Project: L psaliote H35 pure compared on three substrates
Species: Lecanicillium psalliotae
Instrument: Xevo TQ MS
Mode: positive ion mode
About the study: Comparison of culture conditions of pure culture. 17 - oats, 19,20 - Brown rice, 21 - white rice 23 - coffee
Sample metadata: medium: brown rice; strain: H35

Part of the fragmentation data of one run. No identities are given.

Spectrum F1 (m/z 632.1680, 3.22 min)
72.0810 = 155
86.0957 = 377
120.0824 = 290
140.0718 = 203
154.0831 = 294
160.1349 = 340
183.1503 = 128
248.1002 = 139
273.1951 = 185
273.2133 = 162
274.1057 = 178
274.2176 = 206
288.1203 = 208
306.1338 = 161
355.1777 = 174
373.1881 = 864
374.1823 = 279
401.1801 = 181
456.0986 = 129
472.2507 = 999
473.2599 = 227
502.0974 = 311
519.1223 = 349
520.1108 = 183
520.1395 = 177
613.2055 = 165
615.2319 = 174
615.2737 = 138

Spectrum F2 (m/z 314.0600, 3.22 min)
135.0472 = 160
161.1319 = 268
163.0781 = 187
173.0951 = 190
205.0508 = 169
210.0843 = 158
255.0939 = 451
269.0889 = 163
271.0963 = 219
272.0597 = 162
273.0953 = 829
274.0927 = 156
295.2058 = 451
296.0563 = 634
296.0930 = 239
297.0420 = 162
297.0797 = 999
298.0710 = 237
298.0912 = 177
299.0521 = 165
299.0894 = 165

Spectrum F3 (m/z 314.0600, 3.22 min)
161.1330 = 680
255.0834 = 780
255.1014 = 357
258.0793 = 394
271.0966 = 406
272.1294 = 356
273.0971 = 938
275.9937 = 372
277.1605 = 368
295.2044 = 928
296.0553 = 943
297.0644 = 769
297.0830 = 999
297.1148 = 523
298.0677 = 341
298.1087 = 510
298.1514 = 371
299.0569 = 533
299.0868 = 964

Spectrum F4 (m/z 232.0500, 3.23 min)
140.0724 = 772
154.0869 = 743
189.0932 = 753
217.0722 = 999

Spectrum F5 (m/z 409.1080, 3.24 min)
132.0639 = 96
154.0842 = 130
158.1192 = 99
195.0899 = 84
218.1407 = 536
239.0863 = 181
253.0971 = 86
270.0766 = 999
271.0826 = 133
288.1227 = 211
294.0959 = 303
295.1026 = 103
297.0771 = 360
299.0887 = 142
300.1237 = 90
319.2013 = 296
337.2120 = 455
338.2155 = 85
350.1443 = 108
353.1494 = 128
365.1497 = 462
366.1535 = 105
367.1653 = 170
368.1541 = 94
376.1930 = 86
378.1510 = 439
390.1578 = 124
392.1501 = 145

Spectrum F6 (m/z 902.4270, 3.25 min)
86.0994 = 491
87.0973 = 287
109.0651 = 282
140.0700 = 485
153.0547 = 458
154.0859 = 297
160.1348 = 856
166.0520 = 387
180.0676 = 316
216.0959 = 658
216.1085 = 703
220.0914 = 409
233.1664 = 303
248.0917 = 364
262.1031 = 999
273.2184 = 837
274.1088 = 495
288.1255 = 509
332.1959 = 871
333.1999 = 344
382.0538 = 395
580.2089 = 260
738.2375 = 364
746.1994 = 348
772.2161 = 356
884.3527 = 313
885.2571 = 312
885.3167 = 300

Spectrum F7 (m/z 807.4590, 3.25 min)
83.0517 = 341
86.0943 = 412
135.0446 = 999
137.0530 = 491
154.0857 = 698
166.0512 = 772
248.0907 = 483
262.1063 = 485
274.1075 = 871
282.0775 = 430
285.0738 = 424
288.1207 = 821
316.1198 = 340
402.1155 = 397
463.1211 = 396
546.1349 = 354
578.1438 = 329
581.1818 = 336
620.1348 = 330
657.1351 = 346
771.2635 = 481
774.2639 = 655
775.2921 = 493
788.3016 = 377
789.2527 = 369
789.3115 = 554
790.2631 = 504
791.2479 = 410

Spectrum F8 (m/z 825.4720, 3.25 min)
109.0644 = 618
135.0453 = 587
140.0691 = 472
154.0848 = 225
166.0503 = 640
167.0676 = 178
180.0589 = 219
235.0995 = 170
248.0911 = 999
262.1055 = 605
274.1092 = 450
288.1204 = 256
317.9617 = 179
410.1643 = 170
431.1561 = 199
444.1216 = 266
458.1002 = 198
460.1440 = 172
492.1617 = 214
618.1799 = 198
660.2153 = 198
727.2434 = 306
763.2521 = 207
765.2657 = 173
791.2580 = 172
807.2239 = 197
808.2125 = 229
809.2828 = 216

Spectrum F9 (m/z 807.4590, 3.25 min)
109.0667 = 419
135.0469 = 683
140.0722 = 746
154.0866 = 526
166.0534 = 516
193.0487 = 298
229.0847 = 238
248.0914 = 999
256.0896 = 217
262.1055 = 387
273.2101 = 462
274.1071 = 619
286.1126 = 211
288.1248 = 679
314.1128 = 220
396.1080 = 277
398.1198 = 233
523.1775 = 245
571.1293 = 217
608.1873 = 238
609.2600 = 213
627.1944 = 246
630.2129 = 284
702.1974 = 225
774.2513 = 225
776.3062 = 281
790.2235 = 265
793.3069 = 242

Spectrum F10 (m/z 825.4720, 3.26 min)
135.0438 = 766
140.0685 = 300
154.0884 = 707
160.1346 = 581
166.0492 = 708
180.0620 = 400
193.0549 = 382
208.0645 = 317
216.1042 = 304
248.0867 = 420
248.0973 = 534
257.0785 = 379
262.1070 = 849
273.2216 = 525
274.1010 = 475
288.1223 = 999
396.1238 = 296
465.1154 = 375
466.1516 = 280
530.1792 = 297
545.1174 = 285
563.1282 = 280
601.1827 = 290
727.2689 = 318
728.2064 = 317
806.3117 = 285
809.2341 = 297
809.2803 = 426

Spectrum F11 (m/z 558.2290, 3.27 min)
109.0647 = 235
135.0448 = 650
154.0863 = 228
180.0676 = 264
213.1047 = 602
259.1109 = 881
271.1051 = 403
285.1267 = 934
288.1223 = 240
303.1410 = 208
306.1331 = 492
327.1344 = 231
381.1484 = 317
387.0766 = 265
397.0945 = 241
399.1604 = 214
401.0898 = 397
440.1341 = 314
447.1790 = 282
457.1563 = 999
458.1638 = 268
508.2101 = 242
522.2247 = 647
526.2203 = 358
539.2004 = 209
540.1992 = 486
540.2399 = 514
542.1434 = 253

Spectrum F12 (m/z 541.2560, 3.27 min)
107.0506 = 46
135.0450 = 99
154.0856 = 145
200.1287 = 369
202.1426 = 81
226.1436 = 62
238.0566 = 54
242.1380 = 143
248.0942 = 55
259.1087 = 52
274.1083 = 52
285.1271 = 101
286.1669 = 100
387.0772 = 52
410.1777 = 62
441.1834 = 116
473.2243 = 67
491.2422 = 155
492.2340 = 63
498.1357 = 46
500.1741 = 56
509.2484 = 999
510.2502 = 331
522.1505 = 66
522.2231 = 63
523.1518 = 63
523.2241 = 45
524.1681 = 49
